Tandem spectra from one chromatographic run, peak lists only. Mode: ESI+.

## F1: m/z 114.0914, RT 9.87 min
# top
114.092
# mid
107.947

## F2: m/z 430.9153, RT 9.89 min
# top
226.952
# high
158.963
# mid
228.956, 362.942, 221.065, 90.976, 156.142, 227.962, 294.940, 224.201
# low
238.958, 190.023, 395.225, 429.288, 265.047, 136.102, 187.067, 311.302, 364.920, 301.133, 386.253, 362.917, 348.319, 373.281, 195.128, 306.059, 312.299, 322.140, 388.322, 428.341, 327.918, 237.142, 429.317, 241.225, 293.093, 230.756

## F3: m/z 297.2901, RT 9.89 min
# top
297.292
# mid
254.287, 184.893, 158.966, 226.948, 238.961, 182.892, 174.100, 238.257, 185.880, 230.879, 160.971, 198.220, 267.246, 295.221, 135.026, 239.096, 194.118, 252.878, 97.102, 228.039, 211.111, 252.966, 228.956, 229.076
# low
228.151, 237.132, 219.177, 170.193, 159.971, 187.987, 83.091

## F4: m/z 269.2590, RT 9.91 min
# top
269.262
# high
83.088
# mid
172.107, 135.002, 126.057, 212.124, 104.991, 227.272, 224.114, 140.105, 178.926, 143.121, 183.096, 196.109
# low
183.067, 215.998, 256.122, 210.061, 228.151, 216.103

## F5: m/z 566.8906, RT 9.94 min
# top
226.950
# high
430.913, 362.925, 158.963
# mid
159.973, 90.975, 294.939, 431.945, 310.903, 564.788, 369.905, 206.086, 359.985, 270.974, 124.036, 111.081, 341.080, 228.961, 230.143, 302.996, 135.001
# low
216.923, 342.275, 547.525, 522.423, 184.892, 454.873, 455.293, 564.571, 140.072, 212.103, 214.220, 250.125, 378.222, 169.188, 227.952

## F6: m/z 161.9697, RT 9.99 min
# top
143.961, 143.998, 125.986, 115.964, 159.044, 117.977
# high
99.971, 116.971, 100.964, 102.958, 161.969, 125.967, 132.971, 149.035, 127.984, 101.966, 149.086, 124.961, 150.041, 151.984, 145.997, 133.973, 158.962, 114.949, 137.032
# mid
97.966, 116.073, 145.009, 84.959, 126.967, 159.966, 135.966, 95.085, 119.978, 106.064

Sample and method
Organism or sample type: Pan troglodytes
MS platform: maXis
Preparation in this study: Skin swabs extracted; C18 reversed-phase LC-MS/MS, positive mode, maXis qTOF.
Method: C18 reversed-phase, positive mode, maXis
Material: skin swab
Dataset: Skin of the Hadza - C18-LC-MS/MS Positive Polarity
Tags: food, honey, plants, environment
